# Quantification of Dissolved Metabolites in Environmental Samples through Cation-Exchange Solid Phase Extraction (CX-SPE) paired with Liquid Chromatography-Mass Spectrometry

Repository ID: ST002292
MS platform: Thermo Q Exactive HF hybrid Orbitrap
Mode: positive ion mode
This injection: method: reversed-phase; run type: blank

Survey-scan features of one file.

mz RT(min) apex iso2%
116.035 0.92 1.1e7 -
202.180 0.92 8.3e6 -
142.086 0.92 3.1e6 -
322.017 0.92 2.3e6 6
136.062 0.92 1.6e6 -
124.076 0.92 1.5e6 -
125.060 0.92 1.4e6 -
403.042 0.92 1.4e6 -
222.113 0.92 1.3e6 -
363.044 0.92 1.0e6 -
337.989 0.92 1.0e6 -
98.061 0.92 8.9e5 -
126.092 0.92 7.4e5 -
104.043 0.92 6.6e5 -
174.113 0.93 7.1e6 -
140.034 0.93 1.2e6 -
238.107 0.93 6.3e5 -
152.071 0.93 2.4e6 -
114.055 0.93 1.9e6 -
97.077 0.93 1.1e6 -
132.066 0.93 7.0e5 -
151.097 0.94 4.3e6 -
196.154 0.94 1.9e6 -
173.079 0.94 1.8e6 -
168.123 0.94 1.2e6 -
128.107 0.94 7.0e5 -
99.045 0.94 1.3e6 -
107.050 0.94 6.2e5 -
180.102 0.95 1.2e6 -
231.105 0.95 6.8e5 -
130.086 0.95 1.1e6 -
187.079 0.96 1.5e6 -
138.055 0.96 1.0e6 -
225.033 0.96 5.0e6 4
208.133 0.97 6.3e6 -
268.154 0.97 3.0e6 -
266.175 0.97 1.9e6 -
190.107 0.97 1.6e6 -
158.118 0.97 1.5e7 -
113.964 0.97 3.2e6 4
176.554 0.97 1.1e6 -
102.971 0.98 6.3e5 -
188.128 0.99 1.5e6 -
125.986 0.99 5.2e6 -
143.997 0.99 3.0e6 -
282.170 1.00 3.7e6 -
240.123 1.00 2.2e6 -
156.066 1.00 1.2e6 -
110.060 1.01 1.5e6 -
210.113 1.01 8.9e5 -
222.112 1.01 1.5e6 -
169.032 1.01 1.4e6 -
228.033 1.01 7.2e5 -
323.001 1.02 6.4e6 -
299.985 1.02 9.5e5 -
317.996 1.02 8.0e5 -
364.028 1.02 4.0e6 5
341.012 1.02 2.5e6 -
231.105 1.02 7.7e5 -
456.074 1.02 7.5e5 -
369.007 1.02 6.8e5 -
101.060 1.02 6.4e5 -
500.995 1.03 3.9e6 8
237.054 1.03 7.7e5 -
439.048 1.03 7.6e5 10
220.027 1.03 7.6e5 -
524.995 1.03 6.3e5 -
678.989 1.03 6.0e5 13
183.048 1.03 4.1e6 4
259.100 1.03 1.3e6 -
121.040 1.03 1.3e6 -
139.050 1.03 7.5e5 -
137.023 1.03 7.0e5 -
210.149 1.04 2.3e6 -
338.974 1.04 2.1e6 5
250.144 1.04 1.6e6 -
238.107 1.04 7.2e5 -
156.138 1.04 6.2e5 -
273.089 1.05 6.7e6 -
156.102 1.05 1.3e6 -
141.047 1.05 6.3e5 -
142.098 1.05 6.5e5 -
152.071 1.06 1.8e6 -
252.159 1.06 8.3e5 -
200.128 1.07 7.4e5 -
135.046 1.07 6.9e5 -
195.123 1.07 1.3e7 1
240.181 1.07 4.6e6 -
217.105 1.07 3.3e6 -
274.111 1.07 1.9e6 5
212.149 1.07 9.7e5 61
258.080 1.07 7.9e5 -
137.046 1.07 6.1e5 -
412.043 1.08 6.8e5 -
131.075 1.09 4.1e7 -
135.047 1.09 1.6e6 -
146.555 1.09 1.4e6 -
254.139 1.09 1.3e6 -
256.054 1.09 8.4e5 -
245.121 1.09 6.9e5 -
128.071 1.10 1.7e6 31
111.044 1.10 8.8e5 -
146.081 1.10 7.2e5 -
222.149 1.11 1.3e6 -
128.131 1.12 2.0e6 -
174.137 1.12 4.0e6 -
213.095 1.12 1.6e6 -
112.040 1.13 8.0e5 -
307.006 1.14 1.7e6 4
166.086 1.14 1.6e6 -
120.081 1.14 8.6e5 -
348.033 1.14 8.3e5 -
325.017 1.14 6.2e5 -
96.045 1.15 4.1e6 -
201.095 1.15 8.5e5 -
144.102 1.15 6.9e5 -
202.144 1.17 1.8e6 -
114.092 1.21 1.2e6 -
135.102 1.22 3.1e6 -
157.084 1.23 7.3e5 -
247.136 1.23 1.6e6 -
230.048 1.25 7.3e5 -
144.102 1.26 7.4e5 -
228.069 1.26 6.7e5 -
149.023 1.26 1.2e6 -
214.143 1.27 9.1e5 -
124.076 1.28 1.7e6 -
158.118 1.29 1.4e7 -
98.061 1.30 1.0e6 -
141.037 1.30 8.7e5 -
143.107 1.30 9.8e5 -
194.118 1.31 6.4e7 1
250.144 1.31 7.8e5 -
134.060 1.31 7.0e5 -
135.044 1.31 1.1e6 -
107.050 1.31 6.6e5 -
239.149 1.32 8.9e6 1
284.207 1.32 4.6e6 -
256.176 1.32 3.5e6 -
261.131 1.32 2.0e6 -
264.160 1.32 6.4e5 -
100.076 1.34 6.9e6 -
111.044 1.35 8.0e5 -
115.076 1.35 8.3e5 -
339.032 1.36 1.0e6 -
222.076 1.36 7.6e5 -
321.022 1.37 3.3e6 5
362.048 1.37 1.9e6 6
336.994 1.37 1.3e6 6
497.036 1.37 1.0e6 9
184.133 1.37 3.2e7 -
166.086 1.37 8.2e5 -
247.136 1.38 1.2e6 6
126.091 1.38 4.7e7 -
108.081 1.39 8.9e5 -
208.133 1.39 7.4e5 -
230.048 1.42 1.6e6 5
156.113 1.42 8.6e5 -
117.103 1.44 8.4e5 -
236.128 1.45 6.0e5 -
172.133 1.46 5.8e6 -
142.086 1.46 1.2e6 -
125.060 1.46 6.3e5 -
102.092 1.48 1.5e6 -
202.144 1.48 7.6e5 -
198.149 1.49 2.7e6 -
144.102 1.49 9.0e5 -
128.107 1.50 1.9e6 -
219.105 1.51 6.1e5 -
210.149 1.53 1.6e6 -
138.091 1.54 9.3e5 -
216.159 1.55 1.1e6 -
170.118 1.56 8.4e6 -
107.050 1.56 1.4e6 -
149.117 1.57 7.9e5 -
171.099 1.57 7.0e5 -
194.175 1.57 6.0e5 -
245.186 1.61 4.9e7 1
114.092 1.63 3.0e7 -
182.985 1.63 1.4e6 -
300.202 1.64 6.5e6 1
283.175 1.64 3.4e6 -
115.095 1.64 2.1e6 -
110.060 1.64 1.9e6 -
198.149 1.64 1.4e7 1
328.233 1.64 2.1e6 -
305.157 1.65 2.0e6 -
113.006 1.65 1.0e6 -
228.105 1.66 1.0e6 5
182.118 1.67 1.3e6 -
229.126 1.67 1.2e6 4
264.069 1.69 5.7e7 5
286.051 1.70 1.7e6 3
302.196 1.70 4.6e6 -
111.044 1.70 9.5e5 -
303.108 1.70 7.4e5 8
102.092 1.71 2.2e6 -
112.076 1.71 9.6e5 -
258.170 1.73 1.1e6 -
184.133 1.76 9.4e6 -
